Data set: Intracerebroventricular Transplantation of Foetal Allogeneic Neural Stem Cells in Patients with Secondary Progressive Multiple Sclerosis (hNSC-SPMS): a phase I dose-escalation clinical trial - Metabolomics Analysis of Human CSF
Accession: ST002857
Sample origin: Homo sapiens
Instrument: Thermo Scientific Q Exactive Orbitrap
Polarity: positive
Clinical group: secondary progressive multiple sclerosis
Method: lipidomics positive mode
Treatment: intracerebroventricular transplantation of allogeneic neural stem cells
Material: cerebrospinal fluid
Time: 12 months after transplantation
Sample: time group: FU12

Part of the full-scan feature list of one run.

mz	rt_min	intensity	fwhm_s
299.157	0.61	2.3e4	10
355.028	0.63	1.1e5	8
415.128	0.63	1.1e5	13
452.998	0.63	8.5e4	22
361.036	0.63	8.4e4	8
363.015	0.63	8.3e4	6
435.055	0.63	4.3e4	6
505.199	0.63	4.0e4	13
263.985	0.63	2.8e4	37
466.980	0.63	2.1e4	8
426.987	0.65	2.1e5	36
241.036	0.65	7.1e4	80
535.002	0.65	6.2e4	19
370.995	0.65	6.0e4	28
487.280	0.65	3.5e4	6
369.262	0.65	3.0e4	6
635.024	0.65	2.5e4	20
309.206	0.67	2.1e5	5
345.047	0.67	1.4e5	8
288.992	0.67	1.4e5	38
279.030	0.67	1.0e5	6
339.043	0.67	8.1e4	13
287.035	0.67	6.3e4	6
407.102	0.67	6.0e4	5
198.989	0.67	5.8e4	18
367.029	0.67	5.6e4	6
331.188	0.67	5.6e4	9
301.012	0.67	5.1e4	8
326.064	0.67	4.6e4	6
367.041	0.67	4.4e4	8
345.059	0.67	3.9e4	8
358.066	0.67	2.5e4	5
286.037	0.69	6.3e4	9
361.024	0.69	4.9e4	6
457.198	0.69	3.2e4	13
384.976	0.69	2.6e4	31
595.010	0.69	2.6e4	22
154.120	0.73	2.5e4	15
275.024	0.73	2.4e4	23
289.059	0.76	2.7e5	8
228.021	0.76	2.7e5	8
271.048	0.76	2.6e5	6
283.047	0.76	2.5e5	6
333.118	0.76	2.5e5	6
284.121	0.76	2.2e5	8
249.057	0.76	1.9e5	6
397.083	0.76	1.9e5	6
266.069	0.76	1.9e5	8
229.019	0.76	1.9e5	6
334.116	0.76	1.8e5	6
331.106	0.76	1.6e5	8
329.126	0.76	1.6e5	9
285.117	0.76	1.5e5	9
137.719	0.76	1.5e5	6
209.011	0.76	1.5e5	6
230.000	0.76	1.4e5	8
251.037	0.76	1.4e5	6
252.035	0.76	1.4e5	6
375.030	0.76	1.3e5	6
230.981	0.76	1.1e5	8
302.057	0.76	1.1e5	6
265.090	0.76	1.1e5	6
266.087	0.76	1.0e5	6
230.998	0.76	1.0e5	8
210.991	0.76	9.5e4	6
286.099	0.76	9.2e4	6
359.119	0.76	8.6e4	8
287.097	0.76	8.5e4	6
419.078	0.76	7.9e4	6
268.979	0.76	7.8e4	5
441.047	0.76	7.6e4	6
253.016	0.76	7.4e4	9
253.996	0.76	7.3e4	9
192.980	0.76	6.6e4	6
254.014	0.76	6.1e4	6
399.080	0.76	6.1e4	5
343.088	0.76	6.0e4	9
208.031	0.76	6.0e4	6
288.078	0.76	6.0e4	9
284.029	0.76	5.9e4	5
268.089	0.76	5.5e4	5
166.054	0.76	5.1e4	61
191.000	0.76	5.0e4	10
289.076	0.76	4.6e4	6
523.049	0.76	4.5e4	5
271.065	0.76	4.2e4	5
136.940	0.76	3.0e4	5
153.102	0.76	2.1e4	33
338.108	0.78	1.6e5	8
291.195	0.78	4.7e4	9
158.118	0.78	2.9e4	37
211.144	0.78	2.6e4	36
158.972	0.78	2.2e4	8
519.197	0.80	2.7e5	6
295.117	0.80	2.4e5	8
488.300	0.80	1.5e5	8
165.001	0.80	4.8e4	28
440.203	0.80	4.4e4	9
494.173	0.80	3.5e4	24
670.243	0.80	2.9e4	27
127.929	0.80	2.6e4	6
146.118	0.80	2.4e4	37
446.253	0.82	2.4e5	9
846.441	0.82	2.3e5	5
135.080	0.82	1.7e5	8
516.332	0.82	1.1e5	9
455.253	0.82	8.8e4	6
529.291	0.82	8.7e4	9
490.280	0.82	8.3e4	9
504.296	0.82	7.0e4	10
222.055	0.82	5.8e4	56
218.070	0.82	5.5e4	60
133.065	0.82	3.9e4	8
553.021	0.82	3.7e4	33
500.300	0.82	2.1e4	6
183.061	0.84	1.3e5	62
471.018	0.84	6.9e4	36
486.996	0.84	6.2e4	33
173.128	0.84	4.2e4	41
513.006	0.84	4.0e4	36
568.999	0.84	3.6e4	35
362.957	0.84	3.5e4	36
183.098	0.84	3.2e4	41
206.175	0.84	2.6e4	30
206.077	0.86	7.7e4	50
199.039	0.86	4.5e4	39
267.122	0.86	2.7e4	5
187.144	0.86	2.7e4	36
435.214	0.86	2.6e4	6
171.113	0.86	2.4e4	18
185.128	0.86	2.2e4	33
389.015	0.88	1.1e5	56
249.185	0.88	3.6e4	6
143.036	0.88	2.8e4	36
284.295	0.88	2.3e4	22
431.004	0.90	5.5e4	47
202.056	0.90	4.4e4	39
353.069	0.93	5.6e4	12
431.316	0.93	3.2e4	6
154.120	0.93	2.1e4	16
142.035	0.95	2.1e5	72
443.254	0.95	3.4e4	9
154.097	0.95	2.8e4	39
225.072	0.95	2.5e4	13
635.149	0.95	1.6e4	7
179.076	0.97	6.2e4	21
301.141	0.97	4.9e4	23
427.088	0.97	3.5e4	5
203.093	0.97	3.3e4	33
199.075	0.97	2.8e4	22
596.224	0.97	1.9e4	13
743.240	0.97	1.8e4	7
158.012	0.99	1.2e5	63
228.269	0.99	1.0e5	9
457.198	0.99	4.0e4	21
325.201	0.99	3.0e4	5
611.167	0.99	2.0e4	18
364.016	0.99	1.9e4	16
176.023	0.99	1.6e4	12
489.224	1.01	6.2e4	27
505.198	1.01	4.9e4	26
160.045	1.01	4.8e4	37
381.167	1.01	3.4e4	14
241.216	1.01	2.4e4	30
446.981	1.01	2.1e4	21
169.134	1.01	1.9e4	12
160.082	1.01	1.7e4	9
202.129	1.03	4.7e4	62
144.032	1.03	3.6e4	37
439.188	1.03	3.1e4	13
363.156	1.03	2.9e4	17
442.228	1.03	2.6e4	13
762.179	1.03	2.4e4	18
369.262	1.03	2.2e4	7
148.133	1.03	1.6e4	18
429.047	1.06	1.2e5	12
225.160	1.06	2.4e4	36
424.217	1.06	2.2e4	13
218.033	1.06	1.8e4	16
226.180	1.06	1.6e4	9
197.129	1.06	1.6e4	10
487.092	1.08	2.0e5	8
297.204	1.08	1.0e5	5
221.087	1.08	5.0e4	37
465.110	1.08	4.7e4	5
157.097	1.08	1.9e4	17
503.066	1.10	1.3e5	8
448.099	1.10	3.5e4	6
487.280	1.10	3.3e4	9
379.131	1.10	3.2e4	18
300.024	1.10	2.3e4	22
167.154	1.10	1.9e4	14
309.206	1.12	2.3e5	8
385.119	1.12	5.4e4	8
331.188	1.12	4.7e4	8
407.101	1.12	4.2e4	6
221.117	1.12	3.8e4	6
390.017	1.12	3.6e4	33
290.269	1.12	3.2e4	17
471.214	1.12	3.2e4	17
391.012	1.12	3.1e4	32
210.120	1.12	2.6e4	14
265.168	1.12	2.6e4	17
505.178	1.12	2.5e4	35
156.102	1.12	1.9e4	17
177.080	1.12	1.7e4	12
244.103	1.14	8.3e4	79
349.001	1.14	7.6e4	45
404.993	1.14	7.5e4	46
327.095	1.14	3.5e4	26
286.078	1.14	2.9e4	19
260.080	1.14	2.5e4	17
209.081	1.14	2.4e4	16
361.102	1.14	2.3e4	21
201.097	1.14	2.3e4	16
420.970	1.14	2.3e4	18
342.071	1.16	4.7e4	50
333.119	1.18	2.4e5	10
334.116	1.18	2.2e5	9
268.089	1.18	1.2e5	9
166.052	1.18	1.2e5	61
419.065	1.18	8.6e4	8
558.171	1.18	5.8e4	50
331.106	1.20	2.7e5	11
140.002	1.20	2.7e5	56
285.027	1.20	2.6e5	6
373.081	1.20	2.6e5	7
303.055	1.20	2.6e5	6
153.003	1.20	2.6e5	5
343.089	1.20	2.5e5	7
212.081	1.20	2.5e5	6
329.126	1.20	2.5e5	11
266.998	1.20	2.5e5	7
286.099	1.20	2.5e5	9
192.068	1.20	2.4e5	5
253.016	1.20	2.4e5	6
265.089	1.20	2.4e5	7
192.091	1.20	2.4e5	4
194.030	1.20	2.4e5	4
208.031	1.20	2.4e5	6
266.087	1.20	2.3e5	6
253.996	1.20	2.3e5	6
192.980	1.20	2.1e5	6
170.034	1.20	2.0e5	6
177.125	1.20	1.9e5	6
433.062	1.20	1.9e5	5
449.050	1.20	1.9e5	5
254.014	1.20	1.8e5	6
193.050	1.20	1.8e5	5
265.018	1.20	1.7e5	5
308.025	1.20	1.6e5	6
251.003	1.20	1.6e5	6
288.078	1.20	1.6e5	7
133.013	1.20	1.5e5	7
270.068	1.20	1.5e5	6
194.047	1.20	1.4e5	4
289.076	1.20	1.3e5	6
417.123	1.20	1.3e5	6
286.009	1.20	1.0e5	5
271.065	1.20	9.7e4	9
210.011	1.20	9.4e4	4
396.069	1.20	9.4e4	5
290.059	1.20	9.3e4	5
291.038	1.20	9.3e4	5
438.613	1.20	9.3e4	6
208.040	1.20	9.1e4	10
134.639	1.20	8.8e4	7
272.048	1.20	8.7e4	6
345.102	1.20	8.5e4	6
176.985	1.20	8.5e4	9
247.012	1.20	8.0e4	6
235.118	1.20	7.6e4	5
253.146	1.20	7.5e4	13
291.056	1.20	7.4e4	9
234.007	1.20	7.1e4	5
345.067	1.20	6.9e4	7
178.475	1.20	6.6e4	5
206.044	1.20	6.4e4	5
172.133	1.20	6.0e4	99
327.253	1.20	6.0e4	25
308.116	1.20	5.8e4	7
333.085	1.20	5.6e4	6
419.262	1.20	5.4e4	28
367.245	1.20	4.9e4	24
328.091	1.20	4.5e4	34
371.302	1.20	3.6e4	5
307.063	1.20	3.4e4	45
187.083	1.20	3.4e4	40
161.066	1.23	2.5e5	98
361.007	1.23	1.8e5	5
473.081	1.23	1.5e5	5
397.293	1.23	1.4e5	14
489.058	1.23	8.3e4	4
237.079	1.23	7.4e4	9
273.045	1.23	5.9e4	6
327.147	1.23	4.6e4	9
313.143	1.23	4.3e4	28
255.232	1.23	3.6e4	23
597.201	1.23	3.5e4	55
485.273	1.23	3.1e4	29
373.294	1.25	2.5e5	7
411.250	1.25	2.5e5	9
390.321	1.25	1.3e5	8
455.253	1.25	1.0e5	7
431.348	1.25	9.7e4	9
483.272	1.25	8.9e4	37
382.044	1.25	8.1e4	6
533.138	1.25	7.8e4	5
358.303	1.25	4.7e4	14
274.274	1.25	3.8e4	34
184.057	1.25	3.4e4	50
339.289	1.27	9.5e4	14
184.045	1.27	6.0e4	84
299.258	1.27	2.6e4	14
241.086	1.29	1.6e5	57
367.070	1.29	7.2e4	61
183.011	1.29	4.0e4	15
391.013	1.29	3.0e4	11
379.130	1.29	2.5e4	11
440.267	1.31	7.3e4	5
479.320	1.31	6.5e4	23
330.009	1.31	5.3e4	15
160.045	1.31	4.4e4	15
426.987	1.31	3.7e4	14
348.039	1.31	3.1e4	13
390.017	1.31	3.1e4	13
154.097	1.31	2.9e4	14
350.002	1.31	2.5e4	8
411.010	1.33	7.6e4	14
249.185	1.33	4.4e4	9
183.098	1.33	2.9e4	10
182.066	1.33	2.1e4	8
326.093	1.35	1.2e5	66
322.990	1.35	6.6e4	46
335.125	1.35	5.4e4	64
331.004	1.35	4.1e4	15
290.269	1.35	3.6e4	13
487.111	1.35	2.7e4	6
303.077	1.37	6.2e4	53
468.389	1.37	3.4e4	8
279.148	1.37	3.0e4	11
512.416	1.37	3.0e4	5
307.012	1.37	2.8e4	13
670.242	1.37	2.3e4	6
185.128	1.37	2.1e4	6
496.340	1.39	1.5e5	8
486.095	1.39	7.8e4	8
179.076	1.39	5.1e4	15
301.141	1.39	5.0e4	16
486.996	1.39	4.4e4	15
198.989	1.39	3.7e4	13
204.993	1.39	3.4e4	13
284.972	1.39	3.4e4	14
433.004	1.39	3.0e4	14
168.102	1.39	2.9e4	9
347.005	1.39	2.1e4	6
157.097	1.42	2.2e4	8
221.087	1.44	4.8e4	15
264.172	1.44	4.0e4	15
327.095	1.44	3.6e4	15
200.997	1.44	3.4e4	11
281.952	1.44	3.1e4	11
527.319	1.44	2.3e4	10
561.110	1.46	2.5e5	6
556.154	1.46	2.3e5	4
521.118	1.46	2.2e5	6
522.355	1.46	1.5e5	5
577.084	1.46	1.5e5	6
597.180	1.46	1.1e5	6
465.110	1.46	5.5e4	5
503.106	1.46	3.4e4	8
286.078	1.46	3.3e4	14
305.109	1.46	3.3e4	15
187.144	1.46	2.8e4	13
593.157	1.46	2.6e4	10
385.243	1.48	2.2e5	5
447.099	1.48	1.7e5	10
303.253	1.48	1.6e5	6
487.093	1.48	1.6e5	9
669.221	1.48	9.7e4	73
503.066	1.48	5.1e4	11
201.063	1.48	3.9e4	45
243.119	1.48	2.6e4	13
618.101	1.50	1.7e5	10
297.203	1.50	7.2e4	4
200.023	1.50	3.9e4	60
633.152	1.52	1.5e5	7
133.012	1.52	1.1e5	7
140.986	1.52	3.8e4	18
286.099	1.54	2.7e5	11
357.300	1.54	2.6e5	15
546.122	1.54	2.5e5	5
253.016	1.54	2.4e5	8
308.026	1.54	2.4e5	11
254.014	1.54	2.0e5	8
248.987	1.54	1.4e5	13
418.125	1.54	1.3e5	10
234.007	1.54	1.1e5	8
344.087	1.54	1.0e5	11
526.316	1.54	8.1e4	43
